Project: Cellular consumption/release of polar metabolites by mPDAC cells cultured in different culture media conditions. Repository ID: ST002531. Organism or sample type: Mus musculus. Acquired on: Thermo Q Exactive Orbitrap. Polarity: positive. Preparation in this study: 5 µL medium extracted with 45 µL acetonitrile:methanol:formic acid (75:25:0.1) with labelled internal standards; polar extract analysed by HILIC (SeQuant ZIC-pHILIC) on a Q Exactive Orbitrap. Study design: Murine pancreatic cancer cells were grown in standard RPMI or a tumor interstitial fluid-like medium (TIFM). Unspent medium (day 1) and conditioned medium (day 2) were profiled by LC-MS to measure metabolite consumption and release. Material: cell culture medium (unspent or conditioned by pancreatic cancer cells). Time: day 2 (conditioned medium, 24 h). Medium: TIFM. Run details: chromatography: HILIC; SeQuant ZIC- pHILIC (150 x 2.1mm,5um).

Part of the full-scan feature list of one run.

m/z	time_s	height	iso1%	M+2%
149.337	400	3.5e5	-	-
506.432	400	3.5e5	-	-
162.562	400	3.4e5	-	-
81.207	400	3.1e5	-	-
227.562	400	3.0e5	-	-
88.810	400	2.8e5	-	-
74.219	400	2.8e5	-	-
73.611	400	2.3e5	-	-
159.449	401	5.2e5	-	-
192.273	401	5.0e5	-	-
350.420	401	4.7e5	-	-
140.037	401	4.7e5	-	-
115.618	401	4.5e5	-	-
128.710	401	4.4e5	-	-
211.764	401	4.0e5	-	-
271.361	401	4.0e5	-	-
221.041	401	3.9e5	-	-
287.220	401	3.9e5	-	-
103.912	401	3.6e5	-	-
89.217	401	3.4e5	-	-
311.033	401	3.4e5	-	-
85.261	401	3.3e5	-	-
75.486	401	3.3e5	-	-
146.713	401	3.1e5	-	-
104.427	401	3.0e5	-	-
312.401	401	3.0e5	-	-
865.327	402	6.6e5	-	-
336.085	402	6.2e5	-	-
97.533	402	4.4e5	-	-
79.029	402	4.4e5	-	-
168.776	402	4.4e5	-	-
903.643	402	3.7e5	-	-
340.980	402	3.6e5	-	-
74.852	402	3.3e5	-	-
541.361	402	3.3e5	-	-
205.904	402	3.0e5	-	-
155.740	402	2.8e5	-	-
98.953	402	2.4e5	-	-
523.467	404	6.5e5	-	-
197.557	404	4.3e5	-	-
264.961	404	3.7e5	-	-
184.731	404	3.4e5	-	-
98.807	404	3.2e5	-	-
80.151	404	3.0e5	-	-
99.431	404	2.6e5	-	-
93.455	404	2.2e5	-	-
372.152	405	6.9e5	-	-
753.795	405	4.3e5	-	-
121.901	405	3.6e5	-	-
74.203	405	2.3e5	-	-
424.000	406	6.3e5	-	-
376.140	406	5.8e5	-	-
151.056	406	5.7e5	-	-
264.167	406	5.1e5	-	-
473.179	407	6.5e5	-	-
307.045	407	5.9e5	-	-
292.074	407	4.8e5	-	-
865.307	407	3.8e5	-	-
87.603	407	2.1e5	-	-
678.792	408	4.7e5	-	-
286.098	408	4.2e5	-	-
134.069	408	3.2e5	-	-
108.151	408	2.2e5	-	-
271.093	408	2.1e5	-	-
90.066	410	8.8e5	-	-
159.508	410	4.6e5	-	-
153.058	410	4.4e5	-	-
260.163	410	3.2e5	-	-
178.073	410	2.2e5	-	-
150.039	410	2.2e5	-	-
151.058	411	9.5e5	-	-
418.140	411	7.2e5	-	-
236.136	411	4.8e5	-	-
388.191	411	3.8e5	-	-
248.150	411	3.7e5	-	-
361.147	411	3.0e5	-	-
437.016	411	1.3e5	-	-
282.124	412	5.1e5	-	-
187.085	412	3.0e5	-	-
95.342	412	2.6e5	-	-
102.055	412	2.4e5	-	-
171.028	412	2.1e5	-	-
123.056	412	2.0e5	-	-
173.137	412	1.6e5	-	-
85.261	412	1.2e5	-	-
82.647	412	8.7e4	-	-
180.160	413	3.1e5	-	-
159.511	413	2.4e5	-	-
196.081	413	2.1e5	-	-
78.587	413	1.5e5	-	-
227.080	413	1.5e5	-	-
226.181	413	1.3e5	-	-
157.071	413	1.1e5	-	-
198.113	413	1.1e5	-	-
102.889	413	9.0e4	-	-
150.064	414	7.7e5	-	-
337.163	414	4.3e5	-	-
150.041	414	3.5e5	-	-
165.114	414	3.2e5	-	-
228.036	414	2.3e5	-	-
205.107	414	2.3e5	-	-
150.073	414	2.2e5	-	-
194.023	414	2.2e5	-	-
74.024	414	2.1e5	-	-
134.032	414	1.7e5	-	-
416.186	414	1.7e5	-	-
360.177	414	1.1e5	-	-
74.211	414	8.9e4	-	-
191.085	415	4.4e5	-	-
132.081	415	3.8e5	-	-
391.285	415	3.2e5	-	-
130.065	415	2.1e5	-	-
197.019	415	1.7e5	-	-
290.270	415	1.5e5	-	-
129.103	415	1.5e5	-	-
262.145	415	1.4e5	-	-
219.098	415	9.3e4	-	-
92.757	415	7.6e4	-	-
117.451	415	7.4e4	-	-
90.092	417	6.2e5	-	-
159.092	417	6.2e5	-	-
125.071	417	3.7e5	-	-
216.135	417	3.0e5	-	-
409.188	417	2.0e5	-	-
335.037	417	1.6e5	-	-
523.468	417	1.3e5	-	-
271.381	417	1.2e5	-	-
150.054	418	9.0e5	-	-
146.060	418	7.9e5	-	-
432.239	418	4.8e5	-	-
199.108	418	2.0e5	-	-
242.159	418	1.1e5	-	-
188.459	418	1.0e5	-	-
224.282	418	9.9e4	-	-
271.361	418	8.3e4	-	-
144.081	419	4.8e5	-	-
249.062	419	2.9e5	-	-
170.061	419	2.8e5	-	-
424.033	419	2.4e5	-	-
205.088	419	2.0e5	-	-
159.568	419	1.4e5	-	-
553.849	419	1.3e5	-	-
143.073	419	1.2e5	-	-
117.066	419	9.5e4	-	-
205.120	419	8.9e4	-	-
176.129	419	8.8e4	-	-
114.092	419	8.5e4	-	-
171.138	419	7.2e4	-	-
239.107	420	2.4e5	-	-
206.115	420	2.0e5	-	-
188.062	420	1.4e5	-	-
132.097	420	8.9e4	-	-
188.129	420	8.5e4	-	-
117.058	420	8.0e4	-	-
246.124	421	2.4e5	-	-
440.386	421	1.1e5	-	-
132.066	421	8.9e4	-	-
86.420	421	5.3e4	-	-
118.123	423	3.7e5	-	-
142.066	423	8.6e4	-	-
301.951	423	7.0e4	-	-
202.108	423	6.5e4	-	-
74.852	423	4.9e4	-	-
668.102	424	8.4e4	-	-
638.338	424	5.2e4	-	-
147.077	425	1.8e5	-	-
212.150	425	7.4e4	-	-
190.083	425	6.4e4	-	-
155.155	426	2.0e5	-	-
200.165	426	1.2e5	-	-
192.139	426	7.8e4	-	-
268.105	427	6.0e4	-	-
159.452	427	4.9e4	-	-
205.085	429	4.8e5	-	-
280.166	429	2.2e5	-	-
212.105	429	1.3e5	-	-
294.600	429	8.5e4	-	-
380.338	429	6.9e4	-	-
211.170	429	5.9e4	-	-
250.988	429	5.4e4	-	-
235.081	429	4.9e4	-	-
180.676	429	4.5e4	-	-
180.045	429	4.0e4	-	-
245.150	430	9.8e4	-	-
244.055	430	7.7e4	-	-
213.094	430	7.1e4	-	-
120.066	430	6.9e4	-	-
340.349	430	6.8e4	-	-
244.130	430	6.4e4	-	-
198.076	430	6.2e4	-	-
193.119	430	5.8e4	-	-
125.091	430	5.4e4	-	-
169.098	430	5.3e4	-	-
208.134	430	5.2e4	-	-
83.171	430	4.3e4	-	-
287.220	430	4.0e4	-	-
204.087	431	6.0e5	-	-
212.087	431	1.4e5	-	-
152.032	431	1.2e5	-	-
267.079	431	1.1e5	-	-
128.071	431	1.1e5	-	-
230.114	431	1.0e5	-	-
222.113	431	1.0e5	-	-
212.129	431	7.4e4	-	-
468.390	431	7.1e4	-	-
155.046	431	6.9e4	-	-
195.996	431	6.5e4	-	-
252.054	431	5.3e4	-	-
214.181	431	5.1e4	-	-
256.175	431	4.9e4	-	-
192.273	431	4.4e4	-	-
155.082	431	4.3e4	-	-
176.094	432	5.0e5	-	-
245.091	432	3.9e5	-	-
102.128	432	1.3e5	-	-
581.428	432	1.1e5	-	-
347.071	432	1.0e5	-	-
215.103	432	6.7e4	-	-
380.132	432	6.1e4	-	-
153.078	432	5.4e4	-	-
215.041	432	5.0e4	-	-
214.007	432	4.3e4	-	-
171.077	433	8.9e5	-	-
222.098	433	8.1e5	10	-
138.055	433	2.6e5	-	-
285.106	433	1.3e5	-	-
264.110	433	1.3e5	-	-
259.093	433	1.1e5	-	-
134.064	433	9.9e4	-	-
144.066	433	9.4e4	-	-
279.160	433	8.0e4	-	-
283.166	433	6.5e4	-	-
424.001	433	6.2e4	-	-
300.202	433	5.7e4	-	-
745.220	433	5.7e4	-	-
131.017	433	5.1e4	-	-
252.145	433	4.7e4	-	-
325.161	433	4.1e4	-	-
266.076	435	8.9e5	-	-
168.077	435	3.6e5	-	-
348.067	435	3.2e5	-	-
193.059	435	9.6e4	-	-
280.140	435	9.4e4	-	-
373.136	435	8.0e4	-	-
253.124	435	7.2e4	-	-
141.066	435	7.0e4	-	-
212.113	435	6.5e4	-	-
210.113	435	6.4e4	-	-
285.120	435	6.4e4	-	-
325.039	435	6.2e4	-	-
186.161	435	6.1e4	-	-
264.160	435	6.0e4	-	-
424.364	435	5.6e4	-	-
246.171	435	4.9e4	-	-
772.079	435	4.7e4	-	-
209.154	435	4.6e4	-	-
97.076	435	4.2e4	-	-
156.102	435	3.9e4	-	-
244.107	436	2.3e5	-	-
186.077	436	2.0e5	-	-
455.182	436	1.3e5	-	-
191.093	436	1.1e5	-	-
174.014	436	9.9e4	-	-
230.125	436	7.4e4	-	-
570.458	436	5.1e4	-	-
106.981	436	4.8e4	-	-
298.177	436	4.4e4	-	-
194.103	437	1.6e5	-	-
451.954	437	9.7e4	-	-
426.045	437	9.6e4	-	-
219.077	437	7.4e4	-	-
229.155	437	5.7e4	-	-
103.956	437	4.5e4	-	-
229.123	438	2.5e5	-	-
269.071	438	1.3e5	-	-
161.066	438	1.2e5	-	-
248.114	438	1.1e5	-	-
167.101	438	1.1e5	-	-
151.036	438	8.1e4	-	-
167.013	438	6.8e4	-	-
388.343	438	5.4e4	-	-
154.087	438	4.1e4	-	-
164.094	439	4.8e5	-	-
129.076	439	4.0e5	-	-
264.167	439	1.7e5	-	-
166.054	439	1.4e5	-	-
174.097	439	9.3e4	-	-
317.208	439	8.8e4	-	-
200.129	439	6.4e4	-	-
177.124	439	4.7e4	-	-
120.056	439	4.4e4	-	-
296.157	440	4.6e5	-	-
116.072	440	2.0e5	-	-
146.083	440	1.7e5	-	-
84.045	440	8.1e4	-	-
171.121	440	6.2e4	-	-
289.161	440	5.7e4	-	-
145.986	440	5.1e4	-	-
250.889	440	4.2e4	-	-
218.093	442	3.8e5	-	-
267.167	442	1.2e5	-	-
136.043	442	9.3e4	-	-
179.084	442	6.6e4	-	-
395.143	442	6.5e4	-	-
553.836	442	6.2e4	-	-
243.075	442	6.1e4	-	-
140.119	442	5.6e4	-	-
196.111	443	6.2e5	-	-
268.151	443	1.1e5	-	-
166.094	443	8.1e4	-	-
227.044	443	7.2e4	-	-
147.081	443	5.9e4	-	-
234.134	443	4.7e4	-	-
204.098	443	4.3e4	-	-
518.902	443	4.2e4	-	-
172.061	444	3.7e5	12	-
178.123	444	3.4e5	-	-
292.151	444	1.9e5	-	-
138.095	444	1.8e5	-	-
226.083	444	8.6e4	-	-
192.062	444	5.2e4	-	-
369.178	444	4.6e4	-	-
76.076	444	4.6e4	-	-
128.954	445	4.1e5	-	-
261.122	445	3.9e5	18	-
179.056	445	1.5e5	-	-
209.114	445	1.5e5	-	-
167.113	445	1.1e5	-	-
172.072	445	1.1e5	-	-
301.172	445	8.1e4	-	-
161.093	445	7.6e4	-	-
231.125	445	6.3e4	-	-
175.108	445	5.7e4	-	-
244.933	445	4.9e4	-	-
149.060	445	4.3e4	-	-
250.178	445	4.0e4	-	-
174.039	447	3.4e5	-	-
104.075	447	9.7e4	-	-
223.150	447	9.3e4	-	-
302.148	447	8.8e4	-	-
134.091	447	8.2e4	-	-
255.121	447	7.4e4	-	-
225.099	447	6.0e4	-	-
234.088	447	5.8e4	-	-
232.119	447	5.6e4	-	-
350.327	447	5.2e4	-	-
330.203	447	4.9e4	-	-
344.229	447	4.7e4	-	-
208.040	447	4.2e4	-	-
156.071	447	3.9e4	-	-
157.074	448	8.7e5	-	-
152.102	448	2.8e5	-	-
161.074	448	2.4e5	-	-
302.276	448	1.2e5	-	-
228.099	448	1.1e5	-	-
179.049	448	7.4e4	-	-
140.048	448	5.1e4	-	-
180.077	448	5.0e4	-	-
186.149	448	4.8e4	-	-
396.917	448	4.0e4	-	-
227.087	449	3.2e5	-	-
215.066	449	7.6e4	-	-
203.103	449	4.8e4	-	-
424.008	449	4.4e4	-	-
226.141	449	4.2e4	-	-
184.072	450	6.0e5	-	-
205.105	450	3.5e5	-	-
157.061	450	1.1e5	-	-
181.100	450	6.1e4	-	-
260.137	450	5.6e4	-	-
272.151	450	4.4e4	-	-
92.071	450	4.4e4	-	-
156.077	451	3.4e5	-	-
145.098	451	1.5e5	-	-
137.083	451	1.4e5	-	-
190.099	451	5.3e4	-	-
144.928	451	5.2e4	-	-
444.896	451	5.0e4	-	-
354.338	451	4.6e4	-	-
235.081	451	4.0e4	-	-
316.191	453	1.0e5	-	-
122.097	453	4.1e4	-	-
142.087	454	8.8e4	-	-
286.153	454	6.7e4	-	-
118.081	455	3.4e5	-	-
243.080	455	2.7e5	-	-
283.073	455	2.3e5	-	-
193.134	455	2.3e5	-	-
247.149	455	1.6e5	-	-
157.170	455	8.1e4	-	-
172.111	455	6.7e4	-	-
523.467	455	6.5e4	-	-
106.075	455	6.4e4	-	-
268.105	455	4.9e4	-	-
264.156	456	4.9e5	-	-
118.096	456	1.3e5	-	-
177.116	456	1.1e5	-	-
356.373	456	9.4e4	-	-
346.195	456	8.6e4	-	-
162.097	456	7.4e4	-	-
